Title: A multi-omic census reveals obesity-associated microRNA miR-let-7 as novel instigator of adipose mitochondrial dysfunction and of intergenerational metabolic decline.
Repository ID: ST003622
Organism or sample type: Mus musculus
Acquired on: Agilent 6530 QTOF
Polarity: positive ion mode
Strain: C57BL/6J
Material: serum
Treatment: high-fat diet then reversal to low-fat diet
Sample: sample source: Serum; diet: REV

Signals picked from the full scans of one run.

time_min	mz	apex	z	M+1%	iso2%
7.88	688.521	1.5e3	1	48	-
7.88	145.080	1.2e3	-	-	-
7.88	273.167	9.2e2	-	-	-
7.88	391.277	1.4e3	-	-	-
7.88	64.082	8.4e2	-	-	-
7.88	426.314	7.6e2	-	-	-
7.88	659.485	6.8e2	-	-	-
7.89	256.300	4.2e3	-	-	-
7.89	226.952	2.8e3	-	-	-
7.89	276.166	9.8e2	-	-	-
7.89	425.361	8.3e2	-	-	-
7.89	342.373	1.5e3	-	-	-
7.90	298.345	6.7e2	-	-	-
7.90	943.991	2.2e3	-	-	-
7.90	644.494	1.9e3	1	41	-
7.90	501.169	8.8e2	-	-	-
7.90	878.481	7.0e2	1	70	-
7.91	273.225	2.1e3	-	-	-
7.91	405.290	9.8e2	-	-	-
7.91	182.188	9.2e2	-	-	-
7.91	448.347	7.4e2	-	-	-
7.91	332.327	6.9e2	-	-	-
7.91	621.397	6.9e2	-	-	-
7.92	600.467	2.3e3	1	44	-
7.92	355.279	8.6e2	-	-	-
7.92	128.152	9.0e2	-	-	-
7.92	107.966	8.7e2	-	-	-
7.92	394.348	7.9e2	-	-	-
7.92	834.455	7.5e2	1	55	-
7.93	556.442	2.9e3	1	44	-
7.94	122.095	1.4e3	-	-	-
7.94	561.394	1.3e3	-	-	-
7.94	790.430	7.5e2	-	-	-
7.94	557.437	7.5e2	-	-	-
7.94	114.066	1.3e3	-	-	-
7.94	459.277	7.5e2	-	-	-
7.94	216.922	6.7e2	-	-	-
7.95	861.601	9.7e2	-	-	-
7.95	512.416	3.7e3	1	39	-
7.95	427.245	2.3e3	1	34	-
7.95	443.218	1.3e3	-	-	-
7.95	297.240	1.2e3	-	-	-
7.95	533.345	8.4e2	-	-	-
7.96	304.302	7.0e2	-	-	-
7.96	663.452	9.4e2	-	-	-
7.96	352.334	8.3e2	-	-	-
7.97	457.274	4.0e3	1	37	17
7.97	327.382	3.7e3	1	16	-
7.97	401.267	2.6e3	-	-	-
7.97	445.293	1.3e3	1	41	-
7.97	363.310	4.0e3	-	-	-
7.97	357.243	2.8e3	1	36	-
7.97	364.318	1.2e3	-	-	-
7.97	407.334	1.0e3	-	-	-
7.97	678.480	1.0e3	-	-	-
7.97	471.272	7.4e2	-	-	-
7.97	746.407	7.2e2	-	-	-
7.98	195.124	7.7e2	-	-	-
7.99	501.166	8.5e2	-	-	-
7.99	435.342	6.9e2	-	-	-
7.99	143.033	4.2e3	-	-	-
7.99	417.299	1.5e3	-	-	-
7.99	615.456	9.9e2	2	62	-
7.99	186.981	8.0e2	-	-	-
7.99	217.108	7.9e2	-	-	-
7.99	352.337	7.4e2	-	-	-
8.00	422.324	2.7e3	-	-	-
8.00	405.294	1.1e3	-	-	-
8.00	143.959	9.9e2	-	-	-
8.00	391.282	1.5e3	-	-	-
8.00	746.415	6.8e2	-	-	-
8.01	447.345	2.6e3	1	40	22
8.01	114.067	1.6e3	-	-	-
8.01	923.013	1.4e3	-	-	-
8.01	607.270	9.4e2	-	-	-
8.01	239.152	8.1e2	-	-	-
8.01	590.431	7.0e2	-	-	-
8.01	85.102	3.9e3	-	-	-
8.01	130.159	1.6e3	-	-	-
8.01	634.447	9.4e2	-	-	-
8.01	124.088	7.7e2	-	-	-
8.01	496.354	7.6e2	-	-	-
8.02	447.347	2.6e3	1	40	22
8.02	158.154	2.6e3	-	-	-
8.02	391.287	1.8e3	-	-	-
8.02	480.238	1.7e3	-	-	-
8.02	394.351	1.2e3	-	-	-
8.02	663.457	9.5e2	-	-	-
8.02	167.035	8.7e2	-	-	-
8.02	102.127	8.1e2	-	-	-
8.02	637.467	7.5e2	2	64	-
8.02	350.326	1.3e3	-	-	-
8.02	438.377	1.0e3	-	-	-
8.02	167.033	9.3e2	-	-	-
8.03	195.122	1.1e3	-	-	-
8.03	810.558	7.9e2	-	-	-
8.03	593.445	7.6e2	2	71	-
8.03	355.279	8.8e2	-	-	-
8.03	426.308	8.2e2	-	-	-
8.04	57.071	1.8e3	-	-	-
8.06	121.171	1.2e3	-	-	-
8.07	385.291	1.3e3	-	-	-
8.07	471.267	7.4e2	-	-	-
8.08	399.308	7.9e2	-	-	-
8.08	263.078	7.6e2	-	-	-
8.08	136.053	7.1e2	-	-	-
8.08	417.292	6.7e2	-	-	-
8.08	271.154	7.9e2	-	-	-
8.09	448.349	8.0e2	-	-	-
8.10	429.315	1.0e3	-	-	-
8.10	509.284	9.9e2	-	-	-
8.10	216.926	7.9e2	-	-	-
8.10	678.468	7.3e2	-	-	-
8.11	217.104	1.4e3	-	-	-
8.11	331.212	7.1e2	-	-	-
8.12	405.298	7.0e2	-	-	-
8.13	838.836	1.2e3	-	-	-
8.13	663.452	8.3e2	-	-	-
8.14	217.106	1.6e3	-	-	-
8.14	509.277	1.1e3	-	-	-
8.14	906.821	8.3e2	-	-	-
8.14	273.166	7.6e2	-	-	-
8.14	420.884	7.4e2	-	-	-
8.15	770.847	1.5e3	-	-	-
8.15	441.527	1.1e3	-	-	-
8.15	447.336	9.8e2	-	-	-
8.15	702.860	2.0e3	-	-	-
8.15	427.245	1.5e3	-	-	-
8.15	974.809	7.3e2	-	-	-
8.15	383.201	7.3e2	-	-	-
8.16	1042.799	8.4e2	-	-	-
8.16	663.457	6.8e2	-	-	-
8.16	362.925	3.1e3	-	-	-
8.16	430.913	3.0e3	1	12	-
8.16	498.900	2.5e3	-	-	-
8.16	294.937	2.0e3	-	-	-
8.16	509.286	1.1e3	-	-	-
8.17	634.874	1.7e3	-	-	-
8.17	216.923	1.2e3	-	-	-
8.17	899.436	2.5e3	1	55	35
8.17	983.712	1.4e3	1	59	-
8.17	135.001	1.0e3	-	-	-
8.18	455.302	1.9e3	-	-	-
8.18	485.190	1.8e3	1	29	-
8.18	997.693	9.4e2	-	-	-
8.18	114.066	8.7e2	-	-	-
8.18	352.336	8.3e2	-	-	-
8.18	515.888	1.1e3	-	-	-
8.18	331.094	1.1e3	-	-	-
8.18	379.912	1.0e3	-	-	-
8.18	349.181	9.8e2	-	-	-
8.18	305.155	9.7e2	-	-	-
8.18	651.859	8.8e2	-	-	-
8.18	457.295	7.9e2	-	-	-
8.18	331.203	7.8e2	-	-	-
8.19	243.941	4.1e3	-	-	-
8.19	311.927	1.1e3	-	-	-
8.19	464.890	9.7e2	-	-	-
8.19	570.451	7.8e2	-	-	-
8.19	175.953	3.0e3	-	-	-
8.19	385.285	8.1e2	-	-	-
8.19	105.042	7.6e2	-	-	-
8.19	873.620	7.3e2	-	-	-
8.19	685.429	6.8e2	1	56	-
8.20	260.931	3.2e3	-	-	-
8.20	227.123	2.5e3	-	-	-
8.20	181.948	2.2e3	-	-	-
8.20	413.892	1.5e3	-	-	-
8.20	328.918	1.5e3	-	-	-
8.20	575.404	1.2e3	-	-	-
8.20	413.266	8.7e2	-	-	-
8.20	727.447	7.7e2	-	-	-
8.20	771.478	7.7e2	-	-	-
8.20	683.424	7.2e2	-	-	-
8.21	443.312	3.0e3	-	-	-
8.21	227.126	2.4e3	-	-	-
8.21	531.380	2.0e3	-	-	-
8.21	345.908	1.8e3	-	-	-
8.21	430.885	1.5e3	-	-	-
8.21	619.433	1.1e3	-	-	-
8.21	575.411	9.7e2	-	-	-
8.21	162.904	3.4e3	-	-	-
8.21	576.395	7.8e2	-	-	-
8.22	261.130	2.9e3	-	-	-
8.22	165.923	2.1e3	-	-	-
8.22	173.076	1.3e3	-	-	-
8.22	318.888	8.9e2	-	-	-
8.22	619.420	8.6e2	-	-	-
8.22	259.940	8.0e2	-	-	-
8.22	443.322	3.7e3	1	24	-
8.22	399.304	3.4e3	1	21	-
8.22	355.279	3.2e3	1	21	-
8.22	82.945	3.2e3	-	-	-
8.22	233.912	1.4e3	-	-	-
8.22	427.244	1.3e3	-	-	-
8.23	487.353	1.9e3	1	26	-
8.23	901.419	2.0e3	-	-	-
8.23	218.918	1.9e3	-	-	-
8.23	135.002	1.5e3	-	-	-
8.23	284.907	1.3e3	-	-	-
